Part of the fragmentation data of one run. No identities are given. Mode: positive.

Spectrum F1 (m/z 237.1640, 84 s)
72.089 : 10;
107.055 : 88;
108.060 : 6;
120.087 : 7;
121.071 : 6;
129.110 : 3;
130.090 : 4;
149.065 : 7;
160.046 : 3;
169.938 : 5;
174.990 : 6;
183.920 : 5;
186.939 : 4;
198.934 : 11;
200.932 : 4;
201.928 : 4;
203.944 : 6;
208.934 : 3;
216.946 : 23;
220.140 : 16;
221.145 : 5;
234.956 : 100

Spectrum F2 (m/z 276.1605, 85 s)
84.089 : 5;
86.103 : 10;
120.086 : 4;
128.007 : 4;
132.108 : 7;
136.080 : 4;
143.124 : 5;
145.066 : 3;
169.939 : 3;
170.969 : 4;
185.060 : 3;
198.935 : 7;
212.924 : 4;
216.946 : 12;
217.946 : 3;
230.937 : 5;
234.956 : 100;
235.956 : 10;
236.954 : 8;
248.943 : 5;
252.968 : 20;
266.955 : 4

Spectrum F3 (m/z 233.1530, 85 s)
107.055 : 24;
136.078 : 11;
158.935 : 16;
159.038 : 11;
169.139 : 12;
174.985 : 11;
185.088 : 14;
193.946 : 11;
198.936 : 52;
213.926 : 11;
216.943 : 100;
230.930 : 16

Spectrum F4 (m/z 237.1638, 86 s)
72.090 : 7;
84.088 : 3;
103.060 : 4;
107.056 : 89;
108.058 : 3;
110.076 : 3;
120.087 : 9;
121.070 : 7;
149.064 : 7;
168.934 : 4;
168.979 : 3;
169.938 : 5;
174.993 : 3;
180.919 : 3;
184.976 : 3;
198.935 : 12;
201.926 : 3;
203.942 : 4;
216.945 : 19;
218.949 : 3;
220.136 : 13;
234.955 : 100

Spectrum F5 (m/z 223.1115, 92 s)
103.060 : 12;
120.086 : 100;
121.072 : 10;
121.089 : 8;
129.103 : 4;
130.072 : 5;
131.055 : 5;
149.068 : 4;
150.063 : 5;
156.980 : 7;
160.120 : 4;
166.091 : 5;
174.991 : 9;
177.015 : 4;
184.973 : 12

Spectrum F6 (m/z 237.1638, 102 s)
72.088 : 7;
84.088 : 4;
107.055 : 44;
108.056 : 3;
120.087 : 29;
121.090 : 3;
149.066 : 5;
166.094 : 5;
169.936 : 4;
174.991 : 4;
178.925 : 4;
186.941 : 3;
198.935 : 16;
201.930 : 4;
203.941 : 5;
204.947 : 4;
216.941 : 19;
220.138 : 7;
234.956 : 100

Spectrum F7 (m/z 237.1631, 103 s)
70.074 : 5;
84.086 : 5;
84.966 : 5;
107.055 : 43;
120.087 : 60;
166.093 : 6;
168.930 : 3;
169.936 : 3;
183.920 : 4;
184.975 : 3;
185.932 : 4;
198.934 : 15;
200.931 : 4;
201.927 : 4;
203.940 : 7;
208.932 : 3;
216.946 : 24;
220.135 : 6;
234.955 : 100

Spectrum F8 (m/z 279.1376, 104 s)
70.072 : 7;
82.073 : 4;
91.061 : 18;
100.081 : 20;
116.077 : 24;
118.092 : 20;
119.055 : 15;
120.086 : 7;
122.077 : 4;
123.085 : 12;
134.947 : 3;
136.081 : 100;
137.082 : 6;
168.037 : 3;
170.968 : 5;
230.935 : 7;
234.955 : 6;
235.954 : 10;
236.953 : 11;
248.948 : 7;
263.908 : 4;
266.954 : 4

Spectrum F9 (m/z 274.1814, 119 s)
72.089 : 6;
84.089 : 4;
84.967 : 4;
86.104 : 6;
110.077 : 4;
118.093 : 4;
120.088 : 3;
121.070 : 3;
129.109 : 17;
130.110 : 4;
136.083 : 3;
147.119 : 4;
170.966 : 3;
198.938 : 13;
212.924 : 3;
216.946 : 20;
234.956 : 100;
235.953 : 5;
236.955 : 4;
239.943 : 4;
252.965 : 20;
253.955 : 3

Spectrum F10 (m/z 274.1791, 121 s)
72.088 : 6;
84.052 : 3;
84.967 : 3;
100.083 : 4;
110.075 : 4;
118.092 : 3;
129.107 : 22;
166.987 : 3;
198.934 : 12;
216.944 : 20;
234.956 : 100;
235.959 : 5;
238.915 : 3;
248.952 : 4;
252.966 : 26;
266.950 : 3;
269.921 : 6

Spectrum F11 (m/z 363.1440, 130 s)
86.043 : 18;
110.077 : 6;
111.060 : 5;
113.077 : 6;
120.088 : 5;
132.087 : 4;
140.074 : 4;
150.062 : 6;
159.085 : 4;
205.104 : 5;
231.083 : 7;
232.110 : 6;
260.108 : 31;
261.111 : 6;
276.103 : 8;
278.116 : 47;
304.096 : 100;
305.092 : 12;
310.917 : 5;
332.895 : 6;
337.201 : 5;
338.907 : 6

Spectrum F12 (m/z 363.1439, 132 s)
86.041 : 12;
86.105 : 7;
110.078 : 9;
112.081 : 3;
120.086 : 4;
141.076 : 4;
148.043 : 4;
150.058 : 7;
156.082 : 3;
178.136 : 4;
185.098 : 4;
233.093 : 4;
260.105 : 21;
261.117 : 3;
278.118 : 42;
279.120 : 5;
304.096 : 100;
305.102 : 13;
306.097 : 3;
320.903 : 3;
336.922 : 3;
337.210 : 9

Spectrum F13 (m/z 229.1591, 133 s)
70.073 : 51;
71.080 : 5;
72.089 : 4;
84.089 : 5;
86.104 : 90;
110.077 : 6;
116.077 : 100;
174.990 : 8;
191.943 : 7;
200.951 : 5

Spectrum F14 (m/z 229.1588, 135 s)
69.078 : 8;
70.073 : 29;
72.088 : 6;
84.090 : 4;
86.104 : 60;
116.040 : 4;
116.077 : 100;
139.970 : 4;
147.032 : 5;
174.986 : 7;
175.127 : 7;
200.951 : 13;
212.924 : 3

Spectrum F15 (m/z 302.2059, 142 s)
70.074 : 9;
84.087 : 14;
86.103 : 30;
100.082 : 100;
102.097 : 22;
110.069 : 14;
123.124 : 9;
126.096 : 12;
130.093 : 10;
132.107 : 25;
145.102 : 50;
146.087 : 27;
157.135 : 7;
185.169 : 14;
187.114 : 12;
187.152 : 11;
212.927 : 8;
233.155 : 7;
245.134 : 12;
248.945 : 14;
263.907 : 9;
266.958 : 12

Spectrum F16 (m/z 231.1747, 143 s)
69.078 : 5;
70.073 : 37;
72.089 : 97;
73.092 : 3;
84.089 : 6;
86.103 : 77;
87.107 : 9;
108.087 : 3;
116.077 : 100;
117.080 : 5;
120.089 : 5;
131.095 : 3;
132.108 : 6;
147.122 : 4;
158.087 : 3;
158.934 : 4;
174.988 : 4;
176.944 : 3;
185.076 : 7;
186.945 : 3;
198.933 : 4;
200.954 : 4

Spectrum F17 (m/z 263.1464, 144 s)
72.089 : 5;
84.052 : 3;
84.088 : 3;
86.103 : 9;
110.077 : 4;
122.043 : 6;
130.070 : 3;
130.092 : 4;
132.086 : 9;
137.065 : 100;
142.070 : 7;
144.086 : 12;
159.097 : 15;
160.084 : 3;
170.066 : 16;
179.078 : 5;
188.076 : 3;
234.958 : 8;
239.027 : 3;
244.938 : 3;
250.149 : 8;
252.966 : 4

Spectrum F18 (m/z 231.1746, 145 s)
69.079 : 5;
70.073 : 27;
72.089 : 76;
73.092 : 3;
84.087 : 7;
86.104 : 56;
87.107 : 3;
116.077 : 100;
117.081 : 6;
129.108 : 4;
130.092 : 3;
132.108 : 12;
141.106 : 3;
174.991 : 3;
200.951 : 3;
216.946 : 3

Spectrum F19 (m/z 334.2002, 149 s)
74.068 : 10;
84.051 : 11;
86.103 : 30;
102.061 : 24;
107.055 : 17;
112.081 : 13;
130.092 : 100;
131.096 : 10;
132.108 : 16;
136.081 : 12;
157.103 : 23;
159.083 : 9;
162.061 : 9;
173.098 : 21;
175.112 : 37;
187.148 : 18;
197.131 : 10;
232.114 : 11;
233.154 : 22;
243.138 : 9;
272.165 : 9;
291.017 : 8

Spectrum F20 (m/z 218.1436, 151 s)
84.089 : 6;
91.061 : 6;
93.078 : 4;
98.982 : 3;
107.052 : 4;
109.108 : 4;
110.076 : 4;
130.070 : 6;
131.077 : 6;
132.088 : 6;
143.079 : 11;
144.086 : 100;
145.090 : 13;
154.129 : 39;
162.063 : 3;
170.062 : 5;
171.094 : 3;
172.139 : 7

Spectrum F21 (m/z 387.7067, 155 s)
70.072 : 25;
84.053 : 17;
84.087 : 19;
86.103 : 41;
102.062 : 44;
110.079 : 23;
129.109 : 23;
130.093 : 19;
132.109 : 23;
136.083 : 15;
141.074 : 25;
143.123 : 24;
147.118 : 25;
159.083 : 32;
173.097 : 26;
185.063 : 18;
187.074 : 27;
197.129 : 16;
201.131 : 35;
226.159 : 20;
244.170 : 100;
331.204 : 32

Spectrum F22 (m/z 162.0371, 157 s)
79.063 : 4;
89.046 : 36;
90.046 : 2;
91.062 : 5;
92.058 : 3;
105.049 : 4;
106.071 : 6;
107.056 : 12;
116.055 : 100;
117.041 : 3;
117.062 : 15;
119.026 : 4;
128.027 : 5;
133.058 : 7;
134.066 : 24;
135.070 : 4;
143.042 : 6;
144.050 : 54;
145.055 : 14;
146.064 : 9;
148.011 : 3;
148.044 : 3

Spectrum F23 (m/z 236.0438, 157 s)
105.062 : 3;
110.078 : 3;
116.056 : 7;
133.058 : 7;
134.065 : 11;
136.082 : 4;
144.050 : 15;
146.065 : 4;
147.049 : 4;
161.052 : 11;
162.061 : 100;
163.064 : 6;
174.030 : 5;
178.054 : 6;
188.075 : 3;
192.039 : 7;
202.022 : 7;
208.033 : 3;
210.049 : 15;
218.017 : 6;
220.033 : 10;
228.059 : 10

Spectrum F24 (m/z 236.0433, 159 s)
116.056 : 7;
133.056 : 3;
134.065 : 13;
136.083 : 2;
144.050 : 15;
146.066 : 3;
148.044 : 3;
161.052 : 3;
162.060 : 100;
163.064 : 8;
174.027 : 3;
190.024 : 3;
190.053 : 3;
192.039 : 6;
202.022 : 8;
208.012 : 4;
208.034 : 4;
210.049 : 13;
217.994 : 3;
218.015 : 5;
220.033 : 10;
228.057 : 9

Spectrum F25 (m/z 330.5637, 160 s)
134.065 : 4;
144.050 : 5;
162.060 : 100;
163.064 : 10;
190.054 : 5;
192.038 : 4;
202.022 : 7;
208.065 : 5;
210.048 : 8;
220.032 : 8;
228.059 : 6;
236.029 : 3;
238.043 : 14;
246.011 : 5;
254.037 : 7;
256.053 : 14;
264.022 : 16;
282.032 : 38;
283.034 : 4;
300.042 : 6

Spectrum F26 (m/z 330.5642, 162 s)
134.066 : 4;
144.051 : 5;
162.060 : 100;
163.063 : 10;
190.055 : 5;
192.038 : 4;
202.022 : 7;
208.065 : 4;
210.048 : 9;
220.032 : 8;
228.059 : 7;
236.027 : 3;
238.043 : 14;
246.012 : 6;
254.038 : 7;
256.053 : 14;
264.023 : 15;
282.032 : 40;
283.035 : 4;
300.043 : 7

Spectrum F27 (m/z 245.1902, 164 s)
86.104 : 31;
116.056 : 7;
134.066 : 9;
136.082 : 3;
144.050 : 17;
148.045 : 3;
162.060 : 100;
163.064 : 6;
174.028 : 3;
188.039 : 3;
190.024 : 4;
192.037 : 10;
202.022 : 9;
208.033 : 6;
210.048 : 17;
218.017 : 5;
220.033 : 16;
226.042 : 4;
228.058 : 15;
236.028 : 9;
238.043 : 25;
239.047 : 3

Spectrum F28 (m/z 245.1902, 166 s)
69.079 : 6;
84.088 : 8;
86.104 : 80;
116.056 : 9;
134.065 : 10;
144.050 : 13;
148.045 : 3;
162.060 : 100;
163.063 : 9;
174.025 : 4;
184.014 : 4;
190.022 : 5;
192.038 : 13;
202.022 : 9;
208.035 : 5;
210.048 : 19;
218.017 : 4;
220.033 : 17;
226.041 : 4;
228.058 : 12;
236.028 : 11;
238.044 : 26

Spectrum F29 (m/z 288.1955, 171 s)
70.073 : 9;
72.088 : 34;
84.089 : 15;
86.103 : 85;
107.056 : 6;
110.078 : 14;
112.092 : 6;
116.076 : 57;
120.086 : 9;
129.108 : 100;
132.106 : 8;
143.124 : 89;
156.086 : 7;
157.100 : 10;
162.060 : 8;
210.047 : 7;
215.103 : 7;
217.110 : 25;
228.059 : 9;
238.043 : 17;
254.038 : 8;
282.034 : 11

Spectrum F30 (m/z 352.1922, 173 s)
70.073 : 14;
72.089 : 15;
84.088 : 32;
86.104 : 100;
110.078 : 24;
119.056 : 16;
123.050 : 14;
129.108 : 40;
130.092 : 29;
136.081 : 75;
143.124 : 71;
147.119 : 25;
162.060 : 20;
165.060 : 50;
173.132 : 22;
182.087 : 37;
187.148 : 20;
193.100 : 16;
201.128 : 22;
239.105 : 20;
248.146 : 13;
350.189 : 12

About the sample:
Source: Mus musculus
Instrument: impact
Study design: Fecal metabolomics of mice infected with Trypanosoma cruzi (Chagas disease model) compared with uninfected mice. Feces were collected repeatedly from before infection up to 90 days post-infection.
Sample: time: day 17 post-infection; material: feces; infection phase: post; method: LC-MS C18 positive ESI, maXis Impact; latitude and longitude as deposited: 32.84 N, 117.26 W; treatment: Trypanosoma cruzi infection (CL+Luc); extract: 50% methanol; health: Chagas disease (infected)
Keywords: Chagas, fecal, Trypanosoma cruzi
